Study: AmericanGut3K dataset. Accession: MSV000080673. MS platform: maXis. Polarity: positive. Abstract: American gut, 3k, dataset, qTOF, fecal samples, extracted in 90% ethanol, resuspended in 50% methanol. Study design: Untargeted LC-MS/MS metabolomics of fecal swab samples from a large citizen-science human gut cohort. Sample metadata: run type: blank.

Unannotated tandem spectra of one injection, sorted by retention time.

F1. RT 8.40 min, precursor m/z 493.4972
89.0570, Intensität 240
98.9821, Intensität 999
117.0913, Intensität 176
127.0744, Intensität 168
155.0143, Intensität 168
159.1185, Intensität 184
175.0739, Intensität 208
251.0488, Intensität 160
257.0023, Intensität 168
315.0322, Intensität 184
415.2363, Intensität 136
440.8721, Intensität 272
474.4396, Intensität 184
477.3718, Intensität 144
491.0061, Intensität 136
491.2722, Intensität 200
491.4786, Intensität 208
493.4966, Intensität 144

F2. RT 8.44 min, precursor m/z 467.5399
89.0607, Intensität 158
101.0971, Intensität 109
133.1070, Intensität 124
140.0674, Intensität 128
155.0101, Intensität 113
155.1791, Intensität 75
191.1803, Intensität 79
203.0302, Intensität 71
203.1259, Intensität 105
222.0775, Intensität 86
222.1418, Intensität 94
239.1432, Intensität 75
262.1147, Intensität 94
270.2846, Intensität 109
270.3194, Intensität 113
285.2134, Intensität 98
310.3199, Intensität 154
324.2827, Intensität 79
333.1875, Intensität 109
366.8759, Intensität 90
375.2082, Intensität 71
390.3018, Intensität 116
405.2626, Intensität 109
416.9555, Intensität 90
429.0995, Intensität 60
465.2770, Intensität 71
465.3416, Intensität 86
467.5423, Intensität 999

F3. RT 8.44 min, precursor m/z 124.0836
83.0581, Intensität 49
124.0861, Intensität 999

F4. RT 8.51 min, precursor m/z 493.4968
98.9822, Intensität 999
135.1100, Intensität 410
155.0851, Intensität 279
177.1680, Intensität 295
189.0900, Intensität 360
240.2351, Intensität 442
244.2102, Intensität 524
247.2444, Intensität 360
267.1769, Intensität 295
273.2230, Intensität 295
297.7971, Intensität 442
360.0796, Intensität 475
385.8106, Intensität 295
432.0600, Intensität 279
486.3833, Intensität 410
491.3119, Intensität 295

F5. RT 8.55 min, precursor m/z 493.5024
98.9816, Intensität 824
99.0794, Intensität 460
101.0570, Intensität 444
107.0830, Intensität 270
117.0862, Intensität 396
146.1061, Intensität 507
165.0888, Intensität 380
175.0784, Intensität 396
175.1310, Intensität 317
181.1566, Intensität 301
187.0333, Intensität 349
191.1763, Intensität 301
213.1858, Intensität 317
247.2391, Intensität 999
255.2108, Intensität 380
265.2462, Intensität 428
269.8159, Intensität 428
283.1744, Intensität 555
333.3474, Intensität 285
391.2398, Intensität 380
435.3503, Intensität 254
459.4544, Intensität 491
476.4324, Intensität 365
477.3618, Intensität 270

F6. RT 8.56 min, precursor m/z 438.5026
98.9843, Intensität 939
171.1550, Intensität 44
186.2207, Intensität 41
188.0674, Intensität 53
194.1066, Intensität 62
198.0991, Intensität 58
217.1935, Intensität 58
221.1496, Intensität 67
236.2431, Intensität 51
246.1534, Intensität 39
305.2200, Intensität 62
377.2144, Intensität 60
395.1714, Intensität 44
436.2997, Intensität 41
436.3957, Intensität 53
438.5071, Intensität 999

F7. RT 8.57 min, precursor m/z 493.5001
97.1008, Intensität 666
98.9852, Intensität 999
101.0604, Intensität 490
101.9661, Intensität 548
116.0786, Intensität 548
116.9927, Intensität 607
124.0837, Intensität 431
153.1310, Intensität 470
171.1421, Intensität 646
176.0792, Intensität 372
185.1538, Intensität 431
210.2004, Intensität 646
231.1397, Intensität 646
247.2390, Intensität 372
265.2481, Intensität 705
266.1905, Intensität 529
269.2900, Intensität 470
283.1737, Intensität 372
335.2196, Intensität 568
338.3420, Intensität 451
352.2415, Intensität 568
392.1844, Intensität 529
429.3429, Intensität 431
435.3702, Intensität 823
453.3365, Intensität 411
459.8074, Intensität 431
467.8342, Intensität 372
490.4100, Intensität 529

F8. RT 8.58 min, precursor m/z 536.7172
101.0958, Intensität 98
115.0721, Intensität 74
117.0873, Intensität 248
118.0948, Intensität 104
133.0879, Intensität 80
137.1294, Intensität 211
141.1650, Intensität 113
175.1359, Intensität 211
186.1253, Intensität 107
190.1761, Intensität 98
195.1500, Intensität 74
198.0478, Intensität 95
200.1245, Intensität 89
225.0417, Intensität 135
235.1629, Intensität 101
244.1705, Intensität 89
249.9895, Intensität 77
254.2771, Intensität 104
256.1622, Intensität 89
260.1463, Intensität 83
282.2805, Intensität 999
283.2788, Intensität 162
285.2691, Intensität 89
299.2896, Intensität 86
344.8520, Intensität 80
363.1628, Intensität 86
372.0843, Intensität 104
444.3749, Intensität 104

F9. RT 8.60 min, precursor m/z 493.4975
95.0890, Intensität 328
108.0500, Intensität 426
110.1037, Intensität 360
116.9967, Intensität 311
123.1164, Intensität 557
125.0965, Intensität 442
129.0880, Intensität 835
133.0902, Intensität 622
149.1327, Intensität 410
149.9632, Intensität 639
153.1260, Intensität 311
165.1275, Intensität 344
167.1375, Intensität 377
177.1110, Intensität 459
181.0397, Intensität 491
199.1660, Intensität 999
241.2092, Intensität 491
247.2512, Intensität 672
265.2494, Intensität 720
284.2082, Intensität 393
299.1829, Intensität 606
307.0980, Intensität 426
308.1226, Intensität 491
425.7939, Intensität 426
490.2351, Intensität 311
491.2841, Intensität 459
491.5274, Intensität 328
493.4905, Intensität 524

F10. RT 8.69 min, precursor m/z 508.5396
83.0814, Intensität 24
85.0303, Intensität 26
99.0789, Intensität 32
113.1354, Intensität 27
125.0989, Intensität 27
142.0283, Intensität 30
155.1396, Intensität 28
161.0992, Intensität 38
205.1996, Intensität 26
216.1121, Intensität 21
223.1995, Intensität 25
228.2373, Intensität 24
229.0490, Intensität 18
245.1116, Intensität 42
247.2352, Intensität 20
256.2622, Intensität 62
265.2536, Intensität 115
268.2983, Intensität 18
274.2767, Intensität 18
282.2729, Intensität 18
283.1709, Intensität 26
283.2649, Intensität 60
284.2969, Intensität 29
351.3021, Intensität 18
492.5476, Intensität 29
493.5062, Intensität 103
504.9387, Intensität 24
508.5454, Intensität 999

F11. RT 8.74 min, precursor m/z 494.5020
83.0883, Intensität 566
85.1011, Intensität 690
98.9839, Intensität 292
125.1301, Intensität 186
137.1333, Intensität 239
153.1318, Intensität 274
155.1750, Intensität 318
157.1182, Intensität 248
173.1142, Intensität 203
175.0744, Intensität 221
177.1634, Intensität 610
185.1487, Intensität 168
191.1707, Intensität 212
199.1431, Intensität 265
213.1786, Intensität 265
227.2068, Intensität 256
247.2427, Intensität 363
265.2496, Intensität 743
269.2506, Intensität 168
283.2616, Intensität 999
296.8168, Intensität 177
330.1682, Intensität 186
363.1513, Intensität 186
382.3607, Intensität 301
410.4408, Intensität 221
488.4058, Intensität 283
492.4234, Intensität 221
492.5928, Intensität 318

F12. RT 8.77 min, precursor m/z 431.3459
85.1009, Intensität 66
98.9876, Intensität 270
151.0778, Intensität 201
161.1417, Intensität 101
164.0797, Intensität 104
167.0760, Intensität 185
168.0733, Intensität 107
172.1159, Intensität 104
179.0650, Intensität 82
186.1113, Intensität 104
196.9743, Intensität 72
199.0037, Intensität 94
207.1057, Intensität 292
213.0041, Intensität 75
214.9819, Intensität 66
219.1706, Intensität 66
221.1092, Intensität 85
229.1392, Intensität 110
281.0617, Intensität 85
299.0770, Intensität 75
303.2243, Intensität 72
321.0662, Intensität 63
344.0428, Intensität 72
375.2943, Intensität 75
413.3431, Intensität 69
415.3368, Intensität 69
429.2802, Intensität 245
431.3513, Intensität 999

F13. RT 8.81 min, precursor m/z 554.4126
87.0450, Intensität 211
101.0623, Intensität 132
101.0957, Intensität 251
108.0871, Intensität 98
115.0748, Intensität 162
117.0894, Intensität 999
175.1095, Intensität 116
175.1320, Intensität 466
176.7911, Intensität 95
186.1237, Intensität 169
201.1634, Intensität 107
215.1435, Intensität 175
232.2113, Intensität 113
233.1718, Intensität 260
244.1588, Intensität 233
255.1516, Intensität 153
262.1973, Intensität 104
271.2711, Intensität 95
279.2385, Intensität 113
283.2809, Intensität 120
291.7165, Intensität 110
331.2119, Intensität 98
349.2591, Intensität 224
389.2440, Intensität 116
407.3143, Intensität 126
551.5196, Intensität 104
551.6399, Intensität 107
552.5837, Intensität 123

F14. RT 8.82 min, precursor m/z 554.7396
79.0643, Intensität 84
81.0294, Intensität 165
82.0387, Intensität 82
87.0445, Intensität 95
117.0892, Intensität 999
118.0942, Intensität 196
133.0978, Intensität 73
167.1288, Intensität 93
175.1081, Intensität 99
175.1297, Intensität 395
186.1262, Intensität 196
187.1418, Intensität 73
204.1537, Intensität 152
215.1361, Intensität 152
233.1723, Intensität 243
244.1274, Intensität 75
244.1602, Intensität 249
259.1676, Intensität 84
271.2632, Intensität 88
271.8744, Intensität 84
273.2076, Intensität 99
281.0518, Intensität 90
291.2171, Intensität 99
309.2222, Intensität 90
313.2043, Intensität 117
314.3005, Intensität 90
382.0745, Intensität 84
551.6451, Intensität 104

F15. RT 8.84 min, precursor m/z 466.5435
81.0701, Intensität 675
89.0639, Intensität 810
104.0714, Intensität 729
109.0990, Intensität 837
121.1009, Intensität 999
126.0216, Intensität 594
139.1460, Intensität 946
153.1145, Intensität 783
157.1159, Intensität 648
184.1658, Intensität 729
207.0353, Intensität 621
207.1447, Intensität 621
208.1243, Intensität 702
213.1673, Intensität 621
215.1809, Intensität 594
216.0280, Intensität 918
219.1740, Intensität 621
242.2860, Intensität 783
267.1502, Intensität 837
303.1431, Intensität 783
334.1682, Intensität 756
341.2775, Intensität 756
347.1781, Intensität 864
356.0737, Intensität 594
368.2415, Intensität 810
409.2138, Intensität 729
440.8438, Intensität 864
464.3835, Intensität 675

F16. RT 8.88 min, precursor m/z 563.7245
81.0287, Intensität 115
87.0421, Intensität 118
99.0776, Intensität 66
121.1043, Intensität 93
157.1057, Intensität 81
159.1238, Intensität 93
166.1261, Intensität 157
175.1322, Intensität 167
186.1203, Intensität 74
207.1695, Intensität 69
215.1452, Intensität 81
221.1615, Intensität 93
228.1445, Intensität 86
244.1658, Intensität 91
281.2971, Intensität 248
282.2762, Intensität 525
283.2615, Intensität 243
284.1666, Intensität 74
299.3127, Intensität 101
310.3107, Intensität 999
326.2274, Intensität 96
469.3044, Intensität 118
477.0040, Intensität 83
490.4464, Intensität 93
515.3169, Intensität 135
553.4232, Intensität 79
560.3894, Intensität 157
561.3188, Intensität 415

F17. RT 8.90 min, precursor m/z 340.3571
81.0719, Intensität 30
83.0820, Intensität 28
85.1021, Intensität 24
97.0995, Intensität 26
107.0856, Intensität 26
121.0991, Intensität 26
135.1227, Intensität 22
140.0650, Intensität 22
142.1221, Intensität 24
144.1439, Intensität 29
149.1292, Intensität 29
184.1721, Intensität 25
226.2131, Intensität 40
252.2412, Intensität 19
296.2506, Intensität 18
296.2983, Intensität 18
296.3487, Intensität 29
297.3371, Intensität 16
321.2816, Intensität 15
322.0888, Intensität 19
322.3226, Intensität 34
336.9500, Intensität 15
338.1175, Intensität 15
338.3387, Intensität 178
338.6766, Intensität 16
340.3539, Intensität 999

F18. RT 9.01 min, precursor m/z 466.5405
81.0332, Intensität 702
133.0939, Intensität 540
134.1017, Intensität 783
149.1327, Intensität 594
195.1228, Intensität 702
222.0766, Intensität 459
225.0436, Intensität 459
226.0452, Intensität 486
237.1666, Intensität 756
238.0897, Intensität 459
263.1223, Intensität 999
277.2030, Intensität 486
287.2041, Intensität 675
328.2852, Intensität 756
329.1523, Intensität 459
333.2674, Intensität 432
341.2766, Intensität 648
371.2307, Intensität 621
421.3447, Intensität 513
463.4873, Intensität 675
464.1247, Intensität 540
464.5213, Intensität 432

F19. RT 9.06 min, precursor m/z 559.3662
84.0462, Intensität 255
87.0417, Intensität 686
98.9827, Intensität 255
117.0928, Intensität 196
118.0871, Intensität 206
121.1053, Intensität 294
124.0853, Intensität 206
124.1158, Intensität 294
142.0246, Intensität 215
195.1474, Intensität 353
199.1688, Intensität 215
203.1795, Intensität 255
212.1316, Intensität 245
257.2184, Intensität 255
281.3044, Intensität 245
282.2793, Intensität 999
310.3120, Intensität 784
313.2029, Intensität 206
313.2774, Intensität 274
430.2873, Intensität 225
457.2926, Intensität 294
462.7117, Intensität 225
469.3103, Intensität 225
471.4717, Intensität 235
513.3401, Intensität 245
516.3089, Intensität 372
556.3651, Intensität 274
557.4156, Intensität 245

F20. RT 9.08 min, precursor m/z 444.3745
105.0687, Intensität 168
107.0873, Intensität 67
119.0844, Intensität 69
131.0841, Intensität 118
137.1340, Intensität 124
145.0973, Intensität 93
147.1174, Intensität 74
160.1242, Intensität 72
164.0751, Intensität 69
171.1161, Intensität 133
175.1474, Intensität 151
187.1470, Intensität 181
189.1617, Intensität 82
200.1514, Intensität 95
203.1801, Intensität 93
210.1405, Intensität 84
211.1495, Intensität 107
213.1635, Intensität 206
215.1726, Intensität 82
239.1766, Intensität 122
254.2030, Intensität 74
255.2098, Intensität 170
265.1984, Intensität 76
279.2137, Intensität 88
295.2344, Intensität 84
388.2955, Intensität 78
429.3532, Intensität 160
444.3766, Intensität 999

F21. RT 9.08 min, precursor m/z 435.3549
98.9837, Intensität 999
116.9942, Intensität 120
267.1693, Intensität 60

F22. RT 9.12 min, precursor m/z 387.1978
123.1181, Intensität 51
140.0687, Intensität 44
143.0843, Intensität 58
153.8074, Intensität 49
226.0299, Intensität 85
245.1323, Intensität 61
261.1633, Intensität 78
265.1806, Intensität 49
305.3495, Intensität 78
311.0442, Intensität 46
338.9032, Intensität 58
340.8148, Intensität 39
341.1889, Intensität 49
348.3651, Intensität 95
366.3736, Intensität 44
367.3544, Intensität 61
371.2330, Intensität 58
385.2519, Intensität 423
385.3244, Intensität 63
387.1933, Intensität 999

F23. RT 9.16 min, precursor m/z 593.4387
81.0312, Intensität 200
99.0814, Intensität 111
117.0905, Intensität 999
118.0930, Intensität 85
146.1108, Intensität 138
157.1032, Intensität 102
175.1328, Intensität 818
185.1148, Intensität 80
186.1240, Intensität 308
204.1593, Intensität 130
215.1431, Intensität 235
221.1538, Intensität 192
224.1707, Intensität 194
233.1719, Intensität 334
234.1763, Intensität 80
244.1617, Intensität 137
265.2738, Intensität 81
273.1857, Intensität 80
291.2141, Intensität 173
310.3107, Intensität 330
311.3021, Intensität 90
327.3390, Intensität 112
355.0655, Intensität 80
433.2919, Intensität 76
456.3209, Intensität 114
590.3897, Intensität 185
591.3682, Intensität 118
591.4982, Intensität 119

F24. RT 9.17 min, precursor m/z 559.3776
81.0710, Intensität 96
84.0448, Intensität 106
87.0420, Intensität 326
93.0673, Intensität 106
124.0918, Intensität 216
133.0837, Intensität 103
137.1389, Intensität 181
145.0795, Intensität 120
145.1028, Intensität 96
163.1490, Intensität 99
184.1343, Intensität 106
192.1113, Intensität 106
203.1276, Intensität 92
243.1684, Intensität 81
259.2508, Intensität 89
273.2619, Intensität 89
308.3043, Intensität 113
310.3017, Intensität 191
313.2124, Intensität 106
349.2488, Intensität 103
515.0771, Intensität 103
530.9207, Intensität 89
556.3730, Intensität 85
556.4391, Intensität 85
556.5175, Intensität 89
557.3666, Intensität 202
557.3945, Intensität 166
559.3811, Intensität 999

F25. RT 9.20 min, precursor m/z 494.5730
81.0680, Intensität 27
85.0999, Intensität 23
98.9831, Intensität 17
108.0816, Intensität 26
114.0584, Intensität 18
121.1012, Intensität 18
149.0193, Intensität 21
151.1460, Intensität 22
157.1155, Intensität 21
160.1176, Intensität 16
187.0245, Intensität 20
194.1901, Intensität 18
228.0650, Intensität 19
242.2196, Intensität 29
242.2866, Intensität 22
270.3167, Intensität 45
298.2758, Intensität 15
304.2216, Intensität 26
331.2186, Intensität 17
437.2173, Intensität 17
453.3356, Intensität 22
454.3332, Intensität 53
454.3653, Intensität 36
476.4602, Intensität 27
492.4650, Intensität 22
492.5407, Intensität 21
492.5775, Intensität 15
494.5665, Intensität 999

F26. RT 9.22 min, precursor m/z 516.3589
84.0423, Intensität 221
86.0975, Intensität 207
163.0661, Intensität 157
167.1413, Intensität 136
175.0726, Intensität 150
179.0599, Intensität 150
181.9603, Intensität 271
186.1202, Intensität 257
225.1523, Intensität 250
263.2624, Intensität 307
267.1703, Intensität 350
291.1095, Intensität 171
341.3063, Intensität 171
344.9680, Intensität 128
361.2769, Intensität 221
405.1849, Intensität 243
409.7628, Intensität 128
431.3450, Intensität 285
431.3645, Intensität 321
432.3468, Intensität 521
433.3614, Intensität 235
441.8073, Intensität 243
496.8162, Intensität 136
507.3478, Intensität 285
513.4292, Intensität 150
513.5151, Intensität 143
514.4743, Intensität 150
516.3564, Intensität 999

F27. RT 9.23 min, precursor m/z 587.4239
81.0341, Intensität 57
87.0466, Intensität 106
99.0798, Intensität 213
101.0957, Intensität 68
102.0952, Intensität 47
108.0846, Intensität 102
115.0738, Intensität 93
117.0905, Intensität 999
119.0872, Intensität 79
125.0998, Intensität 63
146.1099, Intensität 131
157.1185, Intensität 88
163.0962, Intensität 50
173.1154, Intensität 50
175.1316, Intensität 657
195.1503, Intensität 49
204.1537, Intensität 233
233.1711, Intensität 243
259.0997, Intensität 50
291.2141, Intensität 77
292.2168, Intensität 66
307.2643, Intensität 123
349.2628, Intensität 82
369.2835, Intensität 60
377.2929, Intensität 55
559.0237, Intensität 49
584.4075, Intensität 72
584.5921, Intensität 98

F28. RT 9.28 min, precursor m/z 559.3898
81.0310, Intensität 67
87.0441, Intensität 418
124.0856, Intensität 67
133.0975, Intensität 56
149.0938, Intensität 79
187.0485, Intensität 67
203.1321, Intensität 84
215.1757, Intensität 90
229.0182, Intensität 87
236.2370, Intensität 62
261.2155, Intensität 73
264.2676, Intensität 121
282.2570, Intensität 56
282.2807, Intensität 143
299.1495, Intensität 56
457.2798, Intensität 53
473.3126, Intensität 56
481.1630, Intensität 87
483.4378, Intensität 65
515.3173, Intensität 73
516.3141, Intensität 87
556.3909, Intensität 84
556.4290, Intensität 56
557.3337, Intensität 79
557.3687, Intensität 79
557.4559, Intensität 98
557.5084, Intensität 62
559.3820, Intensität 999

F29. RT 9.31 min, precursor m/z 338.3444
97.0996, Intensität 200
111.0807, Intensität 90
123.1126, Intensität 59
125.0947, Intensität 83
128.1084, Intensität 96
132.0889, Intensität 103
154.1228, Intensität 86
155.1802, Intensität 86
157.0307, Intensität 79
219.2101, Intensität 65
240.2245, Intensität 79
251.1777, Intensität 62
296.3268, Intensität 59
303.1959, Intensität 72
320.1712, Intensität 55
321.3021, Intensität 127
336.1955, Intensität 83
338.3441, Intensität 999

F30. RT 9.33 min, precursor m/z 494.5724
87.0424, Intensität 25
90.0610, Intensität 27
98.9847, Intensität 45
124.0376, Intensität 30
133.1001, Intensität 37
155.0103, Intensität 23
177.1113, Intensität 20
203.1204, Intensität 26
235.8195, Intensität 23
240.2283, Intensität 20
250.2501, Intensität 27
283.1664, Intensität 55
289.7886, Intensität 22
297.1502, Intensität 23
355.1956, Intensität 30
415.3570, Intensität 19
476.1202, Intensität 23
490.8471, Intensität 21
492.5121, Intensität 61
494.5702, Intensität 999
